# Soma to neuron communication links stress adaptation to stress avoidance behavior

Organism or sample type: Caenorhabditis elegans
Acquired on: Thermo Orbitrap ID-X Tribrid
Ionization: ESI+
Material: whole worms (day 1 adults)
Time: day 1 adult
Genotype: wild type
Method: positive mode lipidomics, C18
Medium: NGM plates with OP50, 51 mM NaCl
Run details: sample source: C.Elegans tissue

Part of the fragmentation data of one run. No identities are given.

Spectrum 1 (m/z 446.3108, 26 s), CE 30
top | 88.112
high | 74.096; 97.065; 338.533; 51.207; 55.456

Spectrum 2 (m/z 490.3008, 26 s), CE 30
top | 88.112
high | 123.080; 308.100; 167.073

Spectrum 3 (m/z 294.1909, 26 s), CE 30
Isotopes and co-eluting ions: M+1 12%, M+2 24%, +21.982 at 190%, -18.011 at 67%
top | 76.407

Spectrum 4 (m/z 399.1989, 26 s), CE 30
top | 123.082; 267.121; 88.983; 58.948

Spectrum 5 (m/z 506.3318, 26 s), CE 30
top | 88.112
high | 124.854; 101.059; 263.891; 135.067; 281.158

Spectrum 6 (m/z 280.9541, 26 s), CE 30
top | 104.992
high | 202.516
mid | 132.164; 157.526

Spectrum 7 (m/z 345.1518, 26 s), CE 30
top | 97.642; 188.625; 186.382; 98.857

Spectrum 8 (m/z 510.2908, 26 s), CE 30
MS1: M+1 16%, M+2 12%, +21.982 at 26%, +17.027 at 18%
top | 80.054; 108.904; 66.150; 62.075; 73.620; 163.274

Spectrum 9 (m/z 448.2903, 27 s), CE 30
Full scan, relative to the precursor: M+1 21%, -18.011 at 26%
top | 88.112
high | 99.044; 69.203
mid | 321.181

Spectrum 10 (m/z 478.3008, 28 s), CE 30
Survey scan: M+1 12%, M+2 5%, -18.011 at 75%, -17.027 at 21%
top | 69.024; 134.074; 97.064; 140.014; 310.334

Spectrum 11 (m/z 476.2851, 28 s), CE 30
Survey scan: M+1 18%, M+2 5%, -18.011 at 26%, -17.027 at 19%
top | 97.065; 88.112; 67.890; 102.128

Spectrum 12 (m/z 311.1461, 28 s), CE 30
top | 311.149; 53.950; 91.934

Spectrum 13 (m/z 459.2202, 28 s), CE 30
top | 123.042; 59.060; 191.102; 196.130; 268.031

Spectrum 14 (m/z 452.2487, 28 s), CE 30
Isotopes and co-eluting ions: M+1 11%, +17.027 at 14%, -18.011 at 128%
top | 133.011; 186.065; 419.654; 84.883; 88.112; 57.910; 329.778; 170.852; 314.099; 278.131; 424.869; 220.884; 95.048; 170.879; 67.974; 168.877; 146.963; 419.990

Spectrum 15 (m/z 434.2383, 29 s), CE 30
top | 88.112; 74.096; 59.060; 102.943; 115.075; 405.375; 213.800; 99.044; 56.045

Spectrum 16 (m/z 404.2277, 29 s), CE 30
top | 88.112
high | 97.065; 101.060; 215.253; 140.867

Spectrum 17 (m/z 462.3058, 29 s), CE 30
top | 88.112; 59.060; 102.127; 169.085
high | 261.970; 370.928; 420.506; 61.092; 56.022

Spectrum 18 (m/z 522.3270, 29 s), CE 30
top | 58.701; 88.112; 103.233; 245.438; 482.988; 85.889; 75.501; 118.832

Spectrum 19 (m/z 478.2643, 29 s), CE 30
top | 99.044; 97.064; 169.087; 80.013
high | 404.355

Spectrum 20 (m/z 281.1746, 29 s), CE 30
top | 104.992
mid | 72.602; 50.291; 88.510

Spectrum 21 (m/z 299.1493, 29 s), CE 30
top | 61.298; 129.245; 70.775; 100.815; 51.726; 168.099

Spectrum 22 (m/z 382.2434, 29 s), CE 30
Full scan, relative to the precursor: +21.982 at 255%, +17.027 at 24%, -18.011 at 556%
top | 163.900; 123.927; 310.692; 131.069; 84.050

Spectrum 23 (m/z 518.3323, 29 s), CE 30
top | 372.223; 106.905; 210.874; 419.346

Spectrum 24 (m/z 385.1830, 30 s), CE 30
top | 123.041; 88.112; 97.065; 303.790

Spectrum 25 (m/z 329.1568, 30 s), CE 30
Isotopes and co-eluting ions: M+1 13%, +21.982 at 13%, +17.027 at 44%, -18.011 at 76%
top | 329.155
high | 88.112; 55.036; 255.123; 204.797; 271.985

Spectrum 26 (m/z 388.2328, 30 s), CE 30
top | 88.112
high | 169.087; 190.052; 150.468

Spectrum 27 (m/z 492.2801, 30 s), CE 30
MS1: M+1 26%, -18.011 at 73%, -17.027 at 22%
top | 99.044; 97.064; 88.112; 185.909; 90.916; 193.059; 263.327

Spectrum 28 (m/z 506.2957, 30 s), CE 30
top | 88.112
high | 99.044; 250.874; 94.951; 211.076

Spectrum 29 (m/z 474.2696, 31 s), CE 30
top | 88.112
high | 220.494; 167.752; 314.839; 86.327; 381.739

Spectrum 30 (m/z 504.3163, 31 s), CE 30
top | 88.112
high | 59.060; 402.999; 107.559

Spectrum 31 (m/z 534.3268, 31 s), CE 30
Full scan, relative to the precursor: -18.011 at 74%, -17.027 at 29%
top | 97.065; 130.543; 147.982; 199.609; 146.812; 79.511

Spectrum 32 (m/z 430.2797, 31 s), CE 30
top | 88.112
high | 54.005; 148.865; 252.293

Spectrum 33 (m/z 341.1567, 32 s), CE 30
top | 341.154; 123.080; 209.078; 91.075; 54.078; 261.795

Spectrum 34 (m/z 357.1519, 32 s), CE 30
top | 209.078; 60.544; 56.401; 283.858; 84.147; 77.493

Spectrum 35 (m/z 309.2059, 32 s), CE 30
top | 123.081; 109.101; 89.873

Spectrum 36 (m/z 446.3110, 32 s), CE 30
top | 88.112
high | 137.095; 130.817; 80.893; 174.299; 90.732; 120.828

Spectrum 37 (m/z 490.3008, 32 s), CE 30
top | 88.112
high | 109.100; 67.021; 97.065; 252.154; 101.061; 485.774

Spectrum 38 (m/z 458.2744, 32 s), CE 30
top | 59.060; 359.673; 65.917; 164.934; 63.092; 224.999; 65.912; 145.816

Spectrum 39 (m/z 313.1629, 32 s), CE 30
top | 181.083; 55.958; 165.810; 72.999; 88.990; 64.051; 97.066

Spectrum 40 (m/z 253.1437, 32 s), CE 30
top | 253.141; 123.081; 107.086; 159.118

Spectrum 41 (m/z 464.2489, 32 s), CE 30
top | 88.112; 97.064; 90.080; 52.729

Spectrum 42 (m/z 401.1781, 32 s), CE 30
top | 88.112; 230.850; 102.127; 246.280

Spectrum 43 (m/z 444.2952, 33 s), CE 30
top | 88.112; 102.129; 112.932; 147.026

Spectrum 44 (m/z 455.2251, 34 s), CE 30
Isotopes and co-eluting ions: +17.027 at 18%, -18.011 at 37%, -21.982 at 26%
top | 191.323; 406.381; 161.010; 436.923; 95.679; 54.412; 92.678

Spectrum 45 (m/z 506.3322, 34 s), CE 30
top | 88.112; 99.044
high | 136.999; 466.812; 255.719; 107.952

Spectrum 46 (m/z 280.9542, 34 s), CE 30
top | 104.992
high | 123.080; 272.778
mid | 273.900

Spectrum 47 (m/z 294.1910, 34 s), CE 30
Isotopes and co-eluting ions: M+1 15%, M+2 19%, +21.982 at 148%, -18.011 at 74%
top | 113.060; 61.547; 147.722; 68.116

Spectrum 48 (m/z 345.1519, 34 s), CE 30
top | 123.042; 88.112; 104.993; 135.096

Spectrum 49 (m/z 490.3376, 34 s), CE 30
top | 88.112
high | 113.060; 97.065; 59.060; 171.139; 472.943; 304.804

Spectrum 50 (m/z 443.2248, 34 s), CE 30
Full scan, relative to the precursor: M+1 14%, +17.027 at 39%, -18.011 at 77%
top | 50.863; 123.041; 51.179; 74.424; 68.019; 74.864; 50.662; 62.430; 149.831

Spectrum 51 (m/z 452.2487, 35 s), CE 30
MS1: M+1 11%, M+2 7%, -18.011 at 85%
top | 97.064; 181.407; 146.304; 107.532; 183.307; 133.086; 63.283; 51.408

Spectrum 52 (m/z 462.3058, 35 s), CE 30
top | 88.112; 102.128
high | 133.683; 59.889; 122.779; 131.322; 50.877; 74.207

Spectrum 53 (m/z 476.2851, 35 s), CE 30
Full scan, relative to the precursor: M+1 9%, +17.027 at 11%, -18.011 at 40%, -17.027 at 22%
top | 97.064; 99.044; 123.081; 59.033

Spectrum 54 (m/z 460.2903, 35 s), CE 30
top | 88.112; 102.128; 111.081; 101.060
high | 270.110; 122.033; 96.061; 95.102

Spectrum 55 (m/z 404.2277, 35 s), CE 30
top | 88.112
high | 59.060; 127.303; 170.412

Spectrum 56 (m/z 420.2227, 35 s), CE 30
top | 99.044; 123.081; 97.064; 269.317; 229.812; 66.033

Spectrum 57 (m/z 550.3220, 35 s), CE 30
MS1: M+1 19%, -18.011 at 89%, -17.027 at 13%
top | 59.061; 82.348; 151.102; 191.503

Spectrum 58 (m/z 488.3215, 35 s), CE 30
top | 88.112
high | 52.187; 151.072; 102.839; 83.817; 90.580

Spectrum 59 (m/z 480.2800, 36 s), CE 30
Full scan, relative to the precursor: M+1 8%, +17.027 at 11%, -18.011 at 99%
top | 409.992; 102.347; 241.693; 52.679; 421.608; 70.270; 54.319

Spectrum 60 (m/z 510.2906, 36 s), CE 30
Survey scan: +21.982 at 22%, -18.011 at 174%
top | 276.934; 256.337; 61.369; 93.356; 88.195; 292.712; 68.809; 242.360; 213.609
